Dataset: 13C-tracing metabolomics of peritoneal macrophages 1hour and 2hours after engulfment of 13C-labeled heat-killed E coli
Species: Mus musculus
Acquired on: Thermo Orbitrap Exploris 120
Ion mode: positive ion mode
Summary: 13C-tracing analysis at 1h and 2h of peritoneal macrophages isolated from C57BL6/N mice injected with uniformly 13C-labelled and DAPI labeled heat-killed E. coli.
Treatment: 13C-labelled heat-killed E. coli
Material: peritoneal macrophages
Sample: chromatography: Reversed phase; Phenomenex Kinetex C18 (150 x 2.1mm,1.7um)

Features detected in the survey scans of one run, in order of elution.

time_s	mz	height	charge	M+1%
134	484.353	1.1e5	-	-
134	406.338	9.2e4	-	-
134	169.108	6.6e4	-	-
134	797.625	6.5e4	-	-
134	520.340	5.5e5	1	29
134	485.357	2.9e5	-	-
134	486.360	2.7e5	-	-
134	744.555	2.3e5	-	-
134	542.322	1.9e5	-	-
134	483.350	1.1e5	-	-
134	516.306	6.9e4	-	-
134	434.306	5.9e4	-	-
134	199.169	5.5e4	-	-
134	507.339	5.2e4	-	-
134	700.572	1.2e5	1	56
134	748.613	8.5e4	-	-
134	707.170	8.0e4	1	73
134	156.150	6.3e4	-	-
134	403.743	5.6e4	-	-
134	128.118	7.7e5	-	-
134	126.103	7.7e5	-	-
134	97.076	5.0e5	-	-
134	111.092	4.8e5	-	-
134	835.667	2.7e5	-	-
134	702.214	2.2e5	1	65
134	772.622	1.5e5	1	53
134	170.096	1.5e5	-	-
134	763.605	1.3e5	-	-
134	281.295	1.1e5	-	-
134	838.633	1.0e5	-	-
134	506.288	7.1e4	-	-
134	445.120	6.7e4	-	-
134	385.333	6.2e4	-	-
134	822.638	5.5e4	-	-
135	780.552	1.1e6	1	47
135	99.055	1.1e6	-	-
135	101.071	8.0e5	-	-
135	110.071	7.2e5	-	-
135	806.568	5.6e5	-	-
135	788.617	5.2e5	-	-
135	238.216	2.1e5	-	-
135	138.103	2.0e5	-	-
135	700.528	1.7e5	-	-
135	354.285	1.3e5	-	-
135	796.623	1.2e5	-	-
135	725.533	9.8e4	-	-
135	344.791	6.7e4	-	-
135	127.087	6.1e4	-	-
135	826.536	6.0e4	-	-
135	452.322	5.8e4	-	-
135	88.509	5.5e4	-	-
135	110.522	3.0e5	-	-
135	112.519	9.4e4	-	-
135	761.579	7.4e4	-	-
135	593.442	6.3e5	2	64
135	595.920	2.3e5	2	63
135	440.410	9.9e4	-	-
135	399.358	6.6e4	-	-
135	368.425	5.3e4	-	-
136	251.128	2.2e5	-	-
136	416.373	2.1e5	1	24
136	272.222	1.2e5	-	-
136	430.259	8.1e4	-	-
136	385.201	6.6e4	-	-
136	837.679	6.1e4	-	-
136	467.102	5.3e4	-	-
136	407.183	2.4e5	1	33
136	395.363	1.6e5	-	-
136	197.154	1.3e5	-	-
136	333.146	9.5e4	-	-
136	319.224	7.5e4	-	-
136	384.347	5.8e4	-	-
136	311.164	1.1e5	-	-
136	792.591	2.0e5	-	-
136	209.154	1.6e5	-	-
136	620.380	1.5e5	1	45
136	790.623	7.6e4	-	-
136	470.369	5.8e4	-	-
137	150.128	1.2e6	-	-
137	398.363	1.0e6	1	27
137	807.572	3.0e5	-	-
137	625.335	1.8e5	-	-
137	459.437	1.6e5	-	-
137	722.555	1.2e5	1	47
137	112.520	1.1e5	-	-
137	462.298	1.0e5	-	-
137	414.228	9.0e4	-	-
137	382.316	8.4e4	-	-
137	515.367	8.0e4	-	-
137	457.431	7.8e4	-	-
137	623.319	7.7e4	-	-
137	716.523	7.6e4	-	-
137	472.353	6.5e4	-	-
137	701.531	6.5e4	-	-
137	116.107	5.1e4	-	-
137	537.380	5.1e4	-	-
137	243.136	2.6e5	-	-
137	573.907	2.6e5	2	71
137	338.290	1.3e5	-	-
137	343.246	1.3e5	-	-
137	294.264	8.6e4	-	-
137	321.264	7.7e4	-	-
137	128.118	1.0e6	1	7
137	87.092	9.8e5	-	-
137	97.076	7.1e5	-	-
137	571.429	7.1e5	2	66
137	163.098	4.0e5	-	-
137	122.071	3.5e5	-	-
137	99.092	2.8e5	-	-
137	161.082	1.9e5	-	-
137	74.060	1.7e5	-	-
137	299.219	1.3e5	-	-
137	72.081	9.5e4	-	-
137	277.237	9.3e4	-	-
137	152.082	6.4e4	-	-
137	156.113	5.4e4	-	-
137	101.035	6.2e5	-	-
137	140.082	4.9e5	-	-
137	123.079	2.6e5	-	-
137	115.050	2.6e5	-	-
137	194.140	2.3e5	-	-
137	179.129	2.2e5	-	-
137	192.124	2.1e5	-	-
137	95.061	1.6e5	-	-
137	180.124	1.5e5	-	-
137	125.071	1.4e5	-	-
137	98.072	1.4e5	-	-
137	142.098	1.4e5	-	-
137	86.080	1.2e5	-	-
137	76.039	1.0e5	-	-
137	96.068	9.8e4	-	-
137	137.082	9.3e4	-	-
137	156.150	8.7e4	-	-
137	289.154	8.0e4	-	-
137	160.074	6.6e4	-	-
137	181.108	6.6e4	-	-
137	165.077	6.1e4	-	-
137	96.056	6.0e4	-	-
137	576.385	5.9e4	-	-
137	117.066	5.8e4	-	-
137	129.102	5.6e4	-	-
137	127.123	5.2e4	-	-
138	267.172	4.5e5	-	-
138	768.588	3.0e5	1	45
138	471.340	1.3e5	2	41
138	745.558	1.2e5	-	-
138	848.539	8.0e4	-	-
138	692.523	5.4e4	-	-
138	235.169	3.1e5	-	-
138	718.539	3.0e5	1	47
138	775.545	1.9e5	-	-
138	449.327	1.5e5	-	-
138	833.651	1.1e5	-	-
138	793.543	9.8e4	-	-
138	219.196	9.1e4	-	-
138	626.339	8.1e4	-	-
138	816.553	7.2e4	-	-
138	726.542	7.2e4	-	-
138	840.590	6.5e4	-	-
138	860.615	6.2e4	-	-
138	83.618	6.2e4	-	-
138	592.338	5.8e4	-	-
138	484.378	1.0e5	-	-
138	570.356	1.0e5	1	39
138	814.574	8.1e4	1	75
138	249.185	8.0e4	-	-
138	552.306	7.2e4	-	-
138	384.329	6.2e4	-	-
138	154.117	5.7e4	-	-
138	543.326	5.1e4	-	-
138	530.324	2.8e5	1	27
138	678.471	9.4e4	-	-
138	427.314	9.0e4	-	-
138	204.138	8.4e4	-	-
138	429.792	5.4e4	-	-
139	97.515	6.4e4	-	-
139	288.199	5.7e4	-	-
139	131.082	1.4e5	-	-
139	335.219	7.8e4	-	-
139	130.098	5.1e4	-	-
139	99.056	1.1e6	-	-
139	110.071	9.1e5	-	-
139	87.092	8.8e5	-	-
139	549.416	8.2e5	2	64
139	101.071	7.8e5	-	-
139	551.894	3.5e5	2	61
139	365.136	3.0e5	1	25
139	162.104	1.8e5	-	-
139	129.066	1.7e5	-	-
139	796.525	1.1e5	1	54
139	119.082	8.9e4	-	-
139	163.075	7.2e4	-	-
139	554.372	5.7e4	-	-
140	132.035	6.8e4	-	-
140	700.453	6.8e4	-	-
140	604.385	7.0e4	-	-
140	609.340	6.7e4	-	-
140	234.171	5.1e4	-	-
140	421.233	9.2e5	1	20
140	289.237	1.6e5	-	-
